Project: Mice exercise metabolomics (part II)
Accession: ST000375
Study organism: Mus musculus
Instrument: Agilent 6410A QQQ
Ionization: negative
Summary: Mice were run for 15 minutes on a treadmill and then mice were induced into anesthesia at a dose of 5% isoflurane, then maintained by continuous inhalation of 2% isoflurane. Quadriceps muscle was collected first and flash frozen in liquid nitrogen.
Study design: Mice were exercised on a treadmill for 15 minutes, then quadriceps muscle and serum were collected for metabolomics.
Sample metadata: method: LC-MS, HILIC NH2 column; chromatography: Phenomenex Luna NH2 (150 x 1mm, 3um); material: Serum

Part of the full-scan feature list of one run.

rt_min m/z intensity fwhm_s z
1.70 445.189 6.9e3 5 -
1.70 804.571 4.9e3 4 -
1.70 826.554 4.7e3 6 1
1.75 556.327 8.0e3 11 1
1.75 554.345 7.9e3 12 1
1.75 602.312 5.8e3 10 1
1.77 530.304 9.0e3 11 1
1.77 626.348 4.5e3 14 1
1.83 249.042 5.0e3 11 -
1.88 867.574 5.9e4 5 -
1.88 870.587 1.1e4 5 -
1.88 372.304 6.8e3 15 -
1.88 762.521 6.7e3 6 -
1.88 826.558 6.4e3 15 -
1.88 839.554 5.2e3 17 -
1.88 746.508 5.1e3 13 1
1.88 412.342 4.9e3 21 -
1.88 788.536 4.7e3 15 -
1.90 768.533 7.0e3 16 -
1.95 821.581 9.5e3 14 1
1.95 766.533 8.4e3 15 -
1.97 864.578 2.9e5 12 1
1.97 818.588 8.1e4 8 1
1.97 600.513 6.9e4 16 1
1.97 816.568 5.6e4 12 1
1.97 790.559 3.3e4 14 1
1.97 794.552 2.3e4 15 1
1.97 850.568 1.8e4 13 1
1.97 890.588 1.7e4 13 1
1.97 869.592 1.6e4 12 1
1.97 396.348 1.4e4 16 1
1.97 789.610 1.3e4 11 -
1.97 862.563 1.0e4 14 1
1.97 845.604 1.0e4 8 -
1.97 682.589 9.7e3 15 1
1.97 888.576 9.5e3 14 1
1.97 848.592 8.2e3 14 1
1.97 804.574 7.9e3 13 1
1.97 684.597 6.7e3 13 -
1.97 675.514 5.8e3 9 1
